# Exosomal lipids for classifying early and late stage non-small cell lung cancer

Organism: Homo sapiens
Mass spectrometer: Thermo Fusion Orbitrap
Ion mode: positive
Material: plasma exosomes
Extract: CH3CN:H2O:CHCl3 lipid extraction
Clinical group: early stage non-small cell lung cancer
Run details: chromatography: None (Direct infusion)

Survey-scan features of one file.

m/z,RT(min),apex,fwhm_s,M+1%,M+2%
879.741,8.05,6.0e5,75,-,-
808.585,8.05,3.7e5,119,-,-
897.731,8.05,1.5e5,27,-,-
926.817,8.05,9.1e4,38,-,-
636.556,8.05,6.2e4,447,-,-
674.672,8.05,6.2e4,145,-,-
386.238,8.05,6.2e4,167,-,-
735.573,8.05,6.1e4,183,-,-
1330.068,8.05,6.0e4,38,-,-
795.609,8.05,5.9e4,108,-,-
824.770,8.05,5.8e4,377,-,-
733.557,8.05,5.4e4,59,-,-
333.204,8.05,5.4e4,81,-,-
253.143,8.05,5.3e4,172,-,-
360.238,8.05,5.0e4,129,-,-
540.535,8.05,4.9e4,43,-,-
890.817,8.05,4.7e4,129,-,-
551.632,8.05,4.7e4,119,-,-
191.107,8.05,4.6e4,119,-,-
505.425,8.05,4.5e4,70,-,-
801.684,8.05,4.5e4,81,-,-
228.232,8.05,4.4e4,86,-,-
769.594,8.05,4.3e4,43,-,-
195.138,8.05,4.2e4,70,-,-
553.459,8.05,3.9e4,38,-,-
907.772,8.14,1.3e5,372,-,-
869.700,8.14,8.1e4,382,-,-
413.266,8.14,6.2e4,102,-,-
582.465,8.14,6.2e4,102,-,-
867.684,8.14,6.0e4,377,-,-
714.618,8.14,5.5e4,135,-,-
538.539,8.14,5.2e4,129,-,-
927.741,8.14,4.9e4,38,-,-
773.588,8.14,4.3e4,59,-,-
327.078,8.14,4.3e4,43,-,-
725.557,8.14,3.4e4,92,-,-
788.672,8.32,5.6e4,296,-,-
478.844,8.32,4.9e4,32,-,-
598.848,8.41,6.8e4,27,-,-
696.847,8.41,5.4e4,32,-,-
